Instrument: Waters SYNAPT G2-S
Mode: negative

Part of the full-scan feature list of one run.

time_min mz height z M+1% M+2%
14.65 160.976 2.4e2 - - -
14.70 57.975 2.7e2 - - -
14.70 739.597 2.6e2 - - -
14.70 162.019 2.5e2 - - -
14.70 261.038 2.4e2 - - -
14.80 178.978 2.5e2 - - -
14.80 545.386 2.3e2 - - -
14.80 1001.734 2.1e2 - - -
14.80 725.512 2.0e2 - - -
14.85 135.971 2.7e2 - - -
14.85 734.628 2.5e2 - - -
14.85 223.098 2.2e2 - - -
14.85 341.143 2.2e2 - - -
14.85 880.664 2.0e2 - - -
14.90 704.599 2.7e2 - - -
14.90 782.615 2.4e2 - - -
14.95 171.102 2.5e2 - - -
14.95 785.664 2.4e2 - - -
14.95 323.222 2.1e2 - - -
15.03 399.274 2.5e2 - - -
15.03 736.646 2.3e2 - - -
15.03 201.113 2.2e2 - - -
15.08 166.925 2.6e2 - - -
15.08 285.134 2.6e2 - - -
15.08 323.166 2.2e2 - - -
15.18 228.903 2.6e2 - - -
15.18 363.220 2.5e2 - - -
15.18 130.984 2.4e2 - - -
15.18 282.251 2.3e2 - - -
15.23 206.942 2.4e2 - - -
15.28 425.257 2.8e2 - - -
15.33 976.850 2.8e2 - - -
15.38 441.202 2.3e2 - - -
15.43 761.658 2.7e2 - - -
15.43 792.707 2.6e2 - - -
15.43 786.680 2.3e2 - - -
15.51 730.438 2.0e2 - - -
15.56 244.984 2.4e2 - - -
15.61 162.983 2.6e2 - - -
15.61 598.504 2.2e2 - - -
15.61 185.081 1.9e2 - - -
15.66 766.580 2.4e2 - - -
15.71 789.695 2.2e2 - - -
15.76 178.948 2.4e2 - - -
15.76 516.332 2.2e2 - - -
15.81 398.229 2.6e2 - - -
15.81 779.690 2.6e2 - - -
15.81 873.609 2.5e2 - - -
15.81 84.938 2.5e2 - - -
15.81 339.176 1.9e2 - - -
15.86 258.053 2.7e2 - - -
15.86 510.880 2.1e2 - - -
15.99 278.143 2.7e2 - - -
16.04 293.211 2.7e2 - - -
16.04 832.660 2.2e2 - - -
16.04 313.103 2.2e2 - - -
16.09 863.731 2.7e2 - - -
16.09 878.776 2.3e2 - - -
16.14 837.617 2.7e2 - - -
16.14 873.702 2.6e2 - - -
16.14 834.657 2.2e2 - - -
16.14 245.085 2.0e2 - - -
16.19 300.262 2.1e2 - - -
16.24 209.081 2.7e2 - - -
16.24 266.006 2.7e2 - - -
16.24 152.035 2.6e2 - - -
16.24 463.308 2.6e2 - - -
16.24 165.020 2.5e2 - - -
16.24 299.186 2.4e2 - - -
16.24 287.222 2.4e2 - - -
16.29 640.451 2.3e2 - - -
16.34 285.134 2.6e2 - - -
16.34 201.113 2.6e2 - - -
16.34 283.153 2.5e2 - - -
16.34 215.036 2.2e2 - - -
16.40 291.079 2.6e2 - - -
16.40 174.002 2.5e2 - - -
16.40 332.921 2.4e2 - - -
16.40 604.872 1.8e2 - - -
16.47 980.677 2.8e2 - - -
16.47 329.196 2.6e2 - - -
16.47 287.065 2.3e2 - - -
16.47 578.870 2.0e2 - - -
16.47 942.640 1.9e2 - - -
16.52 184.889 2.6e2 - - -
16.52 270.989 2.5e2 - - -
16.52 223.007 2.5e2 - - -
16.58 655.421 2.8e2 - - -
16.58 468.896 2.7e2 - - -
16.58 263.129 2.5e2 - - -
16.58 712.645 2.3e2 - - -
16.58 300.124 2.2e2 - - -
16.63 693.531 2.3e2 - - -
16.63 1061.835 2.0e2 - - -
16.68 475.156 2.8e2 - - -
16.68 298.887 2.7e2 - - -
16.68 317.212 2.4e2 - - -
16.68 471.160 2.4e2 - - -
16.68 585.363 2.4e2 - - -
16.68 185.911 2.3e2 - - -
16.68 465.170 2.2e2 - - -
16.73 249.114 2.8e2 - - -
16.73 282.252 2.7e2 - - -
16.73 299.186 2.3e2 - - -
16.78 667.514 2.8e2 - - -
16.78 126.905 2.3e2 - - -
16.83 331.122 2.7e2 - - -
16.83 517.389 2.7e2 - - -
16.83 355.283 2.7e2 - - -
16.83 497.333 2.7e2 - - -
16.83 136.863 2.5e2 - - -
16.83 383.142 2.4e2 - - -
16.83 683.424 2.4e2 - - -
16.83 171.048 2.2e2 - - -
16.88 313.201 2.7e2 - - -
16.88 286.143 2.4e2 - - -
16.88 938.631 2.3e2 - - -
16.88 329.932 2.2e2 - - -
16.96 481.332 2.7e2 - - -
16.96 290.061 2.6e2 - - -
16.96 966.659 2.4e2 - - -
16.96 481.424 2.4e2 - - -
16.96 569.337 2.3e2 - - -
16.96 212.979 2.2e2 - - -
16.96 210.077 2.2e2 - - -
17.01 616.353 2.6e2 - - -
17.01 355.249 2.6e2 - - -
17.01 117.927 2.5e2 - - -
17.01 313.177 2.5e2 - - -
17.01 792.490 2.5e2 - - -
17.01 228.160 2.5e2 - - -
17.01 475.171 2.4e2 - - -
17.01 559.436 2.1e2 - - -
17.06 363.220 2.5e2 - - -
17.06 298.155 2.5e2 - - -
17.06 251.164 2.4e2 - - -
17.06 298.129 2.0e2 - - -
17.16 278.964 2.1e2 - - -
17.16 345.135 2.1e2 - - -
17.21 327.162 2.5e2 - - -
17.21 279.125 2.1e2 - - -
17.26 201.113 2.7e2 - - -
17.26 208.987 2.6e2 - - -
17.26 265.108 2.6e2 - - -
17.26 338.208 2.4e2 - - -
17.31 295.189 2.6e2 - - -
17.31 287.067 2.5e2 - - -
17.31 459.326 2.4e2 - - -
17.31 251.016 2.2e2 - - -
17.36 272.999 2.7e2 - - -
17.36 317.211 2.6e2 - - -
17.44 238.072 2.3e2 - - -
17.49 281.139 2.7e2 - - -
17.49 283.227 2.5e2 - - -
17.49 209.082 2.4e2 - - -
17.54 329.232 2.7e2 - - -
17.54 214.145 2.5e2 - - -
17.54 322.211 2.3e2 - - -
17.59 1024.937 2.6e2 - - -
17.59 183.008 2.6e2 - - -
17.59 527.312 2.4e2 - - -
17.64 103.976 2.6e2 - - -
17.64 477.324 2.5e2 - - -
17.64 387.113 2.4e2 - - -
17.69 172.941 2.3e2 - - -
17.74 640.451 2.7e2 - - -
17.74 227.070 2.6e2 - - -
17.74 267.125 2.2e2 - - -
17.79 341.143 2.6e2 - - -
17.79 241.046 2.5e2 - - -
17.79 355.249 2.4e2 - - -
17.79 299.200 2.4e2 - - -
17.84 381.374 2.7e2 - - -
17.84 278.141 2.5e2 - - -
17.84 198.967 2.4e2 - - -
17.84 181.000 2.4e2 - - -
17.84 730.437 2.4e2 - - -
17.92 229.144 2.8e2 - - -
17.92 180.076 2.7e2 - - -
17.92 266.005 2.7e2 - - -
17.92 1104.880 2.7e2 - - -
17.92 187.133 2.6e2 - - -
17.92 283.152 2.4e2 - - -
17.92 257.175 2.3e2 - - -
17.97 646.856 2.6e2 - - -
18.02 363.220 2.5e2 - - -
18.02 183.102 2.2e2 - - -
18.02 323.158 2.1e2 - - -
18.02 247.170 2.0e2 - - -
18.02 216.936 1.8e2 - - -
18.07 299.149 2.7e2 - - -
18.07 321.004 2.6e2 - - -
18.07 211.134 2.4e2 - - -
18.07 286.145 2.3e2 - - -
18.07 429.284 1.7e2 - - -
18.12 228.161 2.6e2 - - -
18.12 517.389 2.4e2 - - -
18.12 141.001 2.3e2 - - -
18.17 327.217 2.7e2 - - -
18.17 465.170 2.5e2 - - -
